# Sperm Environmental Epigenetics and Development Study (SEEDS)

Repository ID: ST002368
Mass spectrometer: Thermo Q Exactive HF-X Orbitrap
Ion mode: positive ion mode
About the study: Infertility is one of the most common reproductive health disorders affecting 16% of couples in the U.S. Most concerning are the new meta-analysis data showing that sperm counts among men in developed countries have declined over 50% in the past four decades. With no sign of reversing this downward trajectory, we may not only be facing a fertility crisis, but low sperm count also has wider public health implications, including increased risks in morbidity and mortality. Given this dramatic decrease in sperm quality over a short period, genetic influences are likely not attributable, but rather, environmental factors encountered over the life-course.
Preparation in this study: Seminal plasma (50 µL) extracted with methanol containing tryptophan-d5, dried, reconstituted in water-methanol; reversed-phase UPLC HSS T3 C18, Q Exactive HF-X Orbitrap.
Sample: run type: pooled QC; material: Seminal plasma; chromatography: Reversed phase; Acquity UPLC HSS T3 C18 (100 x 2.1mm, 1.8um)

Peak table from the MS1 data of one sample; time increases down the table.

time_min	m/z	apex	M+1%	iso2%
9.82	567.2991	1.9e6	60	-
9.82	223.0940	8.5e5	-	-
9.84	472.2695	1.1e6	-	-
9.90	132.9583	1.4e7	-	-
9.90	134.9965	7.5e6	-	-
9.90	380.2794	2.8e6	-	-
9.92	486.2826	4.8e6	-	-
9.94	281.1898	2.6e7	-	-
9.94	500.3006	1.7e7	-	-
9.94	257.1898	1.2e7	-	-
9.94	98.3043	8.9e6	-	-
9.94	257.1534	8.4e6	-	-
9.94	275.1640	8.1e6	-	-
9.94	171.1168	8.0e6	-	-
9.94	143.0856	7.8e6	-	-
9.94	119.0856	7.1e6	-	-
9.94	95.0856	7.1e6	-	-
9.94	427.1623	6.5e6	-	-
9.94	163.1117	6.3e6	-	-
9.94	235.1328	6.2e6	-	-
9.94	94.0414	5.9e6	-	-
9.94	98.3054	5.9e6	-	-
9.94	309.2059	5.8e6	-	-
9.94	93.0699	5.7e6	-	-
9.94	409.1982	5.5e6	-	-
9.94	367.2477	5.4e6	-	-
9.94	763.4614	5.2e6	-	-
9.94	415.2065	4.7e6	-	-
9.94	247.1692	4.4e6	-	-
9.94	183.1169	4.4e6	-	-
9.94	372.2057	3.9e6	-	-
9.94	155.0856	3.8e6	-	-
9.94	255.1742	3.7e6	-	-
9.94	81.0699	3.6e6	-	-
9.94	135.1169	3.5e6	-	-
9.94	173.0962	3.2e6	-	-
9.94	141.0699	3.1e6	-	-
9.94	429.1578	3.1e6	-	-
9.94	390.2160	2.9e6	-	-
9.94	287.2004	2.9e6	-	-
9.94	424.1543	2.8e6	-	-
9.94	149.0962	2.5e6	-	-
9.94	159.0805	2.4e6	-	-
9.94	123.0805	2.3e6	-	-
9.94	199.1481	2.2e6	-	-
9.94	229.1586	2.1e6	-	-
9.94	111.0805	1.8e6	-	-
9.94	153.0911	1.6e6	-	-
9.94	221.1169	1.3e6	-	-
9.94	181.1223	1.2e6	-	-
9.96	291.1952	2.7e7	20	-
9.96	91.0543	1.7e7	-	-
9.96	779.4256	1.5e7	-	-
9.96	425.1620	1.5e7	-	-
9.96	265.2160	1.2e7	-	-
9.96	201.1273	1.1e7	-	-
9.96	145.1013	1.0e7	-	-
9.96	159.1169	9.7e6	-	-
9.96	245.1899	9.6e6	-	-
9.96	259.1691	9.6e6	-	-
9.96	131.0856	9.4e6	-	-
9.96	331.2265	9.2e6	-	-
9.96	121.1012	9.1e6	-	-
9.96	147.1169	9.1e6	-	-
9.96	219.1379	8.9e6	-	-
9.96	175.1118	8.5e6	-	-
9.96	406.1436	8.5e6	-	-
9.96	117.0699	7.0e6	-	-
9.96	189.1274	6.9e6	-	-
9.96	217.1223	6.9e6	-	-
9.96	233.1536	6.6e6	-	-
9.96	129.0699	6.4e6	-	-
9.96	407.1520	6.2e6	24	27
9.96	205.1223	6.2e6	-	-
9.96	157.1013	5.8e6	-	-
9.96	107.0856	5.6e6	-	-
9.96	221.1536	5.5e6	-	-
9.96	133.1012	5.1e6	-	-
9.96	128.0621	4.8e6	-	-
9.96	107.0492	4.6e6	-	-
9.96	187.1118	4.6e6	-	-
9.96	253.1949	4.6e6	-	-
9.96	207.1379	4.4e6	-	-
9.96	109.0649	4.4e6	-	-
9.96	173.1325	4.4e6	-	-
9.96	115.0543	4.4e6	-	-
9.96	239.1793	4.2e6	-	-
9.96	191.1066	4.1e6	-	-
9.96	185.1325	4.0e6	-	-
9.96	227.1794	3.9e6	-	-
9.96	193.1223	3.7e6	-	-
9.96	109.1013	3.7e6	-	-
9.96	121.0648	3.6e6	-	-
9.96	203.1431	3.6e6	-	-
9.96	293.2108	3.3e6	-	-
9.96	307.2265	3.2e6	-	-
9.96	133.0648	3.1e6	-	-
9.96	147.0805	3.0e6	-	-
9.96	177.1274	3.0e6	-	-
9.96	199.1118	2.9e6	-	-
9.96	247.2055	2.9e6	-	-
9.96	161.0961	2.8e6	-	-
9.96	85.0648	2.8e6	-	-
9.96	169.1012	2.8e6	-	-
9.96	187.1482	2.5e6	-	-
9.96	231.1379	2.3e6	-	-
9.96	165.1274	2.2e6	-	-
9.96	161.1325	2.1e6	-	-
9.96	195.1380	1.9e6	-	-
9.96	397.1963	1.9e6	-	-
9.96	95.0492	1.5e6	-	-
9.96	135.0805	1.4e6	-	-
9.96	125.0962	1.3e6	-	-
9.96	213.1274	1.1e6	-	-
9.96	237.1483	9.2e5	-	-
9.98	373.1984	1.1e7	21	-
9.98	466.3163	7.2e6	28	-
9.98	200.1645	5.0e6	-	-
9.98	254.1726	4.7e6	-	-
9.98	589.3122	3.7e6	47	-
9.98	222.1465	2.9e6	-	-
9.98	429.1759	1.5e6	-	-
9.98	488.2984	1.4e6	-	-
9.98	385.2194	1.4e6	-	-
10.00	355.2477	2.7e7	-	-
10.00	490.2913	2.0e7	30	-
10.00	261.1849	3.9e6	-	-
10.00	802.6706	3.6e6	-	-
10.02	195.0993	5.8e6	9	-
10.02	155.1068	2.3e6	-	-
10.05	378.2637	2.2e6	-	-
10.05	203.0526	1.8e6	-	-
10.07	321.1671	2.3e7	-	-
10.07	263.1641	2.2e7	-	-
10.07	265.1797	1.5e7	-	-
10.07	245.1536	1.3e7	-	-
10.07	498.2852	6.7e6	28	-
10.07	281.1747	5.8e6	-	-
10.09	117.0911	5.0e6	6	-
10.09	611.3252	1.7e6	74	-
10.09	380.2794	1.5e6	-	-
10.09	269.1358	1.1e6	-	-
10.12	387.1777	1.1e7	-	-
10.12	134.9965	8.0e6	-	-
10.12	347.1851	6.8e6	-	-
10.12	241.0293	1.3e6	-	-
10.14	465.3042	2.2e6	-	-
10.14	237.1097	1.3e6	-	-
10.14	463.2303	9.4e5	-	-
10.14	423.2377	8.2e5	-	-
10.17	166.9849	2.5e7	-	-
10.17	251.1252	1.1e6	-	-
10.20	317.2110	2.2e7	21	-
10.20	335.2215	2.1e7	19	-
10.20	299.2005	1.7e7	21	-
10.20	409.1897	8.3e6	24	-
10.20	263.2005	5.6e6	16	-
10.20	273.1848	3.7e6	18	-
10.20	121.1013	2.6e6	-	-
10.20	289.2161	2.5e6	-	-
10.20	425.1622	2.5e6	-	-
10.20	500.3009	2.0e6	-	-
10.20	291.1954	2.0e6	-	-
10.20	406.1438	1.9e6	41	-
10.20	633.3385	1.7e6	55	-
10.20	271.2055	1.4e6	-	-
10.20	281.1899	1.2e6	-	-
10.20	245.1899	1.2e6	-	-
10.20	213.1097	1.1e6	-	-
10.20	265.2161	1.1e6	-	-
10.22	371.1828	2.4e7	21	-
10.22	331.1902	7.6e6	22	-
10.22	313.1797	3.9e6	25	-
10.22	149.0108	1.6e6	-	-
10.22	429.8885	8.5e5	70	-
10.22	387.1478	8.2e5	-	-
10.24	207.1356	4.3e6	-	-
10.24	321.1671	1.4e6	-	-
10.29	375.2140	1.5e7	-	-
10.29	225.1097	1.2e7	-	-
10.29	498.2852	4.5e6	-	-
10.29	171.1380	8.0e5	-	-
10.32	444.5639	9.3e5	55	-
10.34	392.2429	6.3e6	-	-
10.34	464.2644	3.7e6	-	-
10.34	432.2745	2.1e6	-	-
10.34	655.3516	1.2e6	54	-
10.37	365.2321	1.5e7	-	-
10.37	347.2214	4.8e6	-	-
10.37	421.1895	4.2e6	-	-
10.37	261.1847	1.2e6	-	-
10.37	179.1043	1.2e6	-	-
10.39	723.4082	2.2e7	45	-
10.39	279.1741	2.1e7	20	-
10.39	213.1273	1.7e7	-	-
10.39	395.1804	1.2e7	21	-
10.39	405.1357	1.1e7	20	64
10.39	255.1378	9.1e6	-	-
10.39	231.1379	9.1e6	-	-
10.39	93.2978	8.6e6	-	-
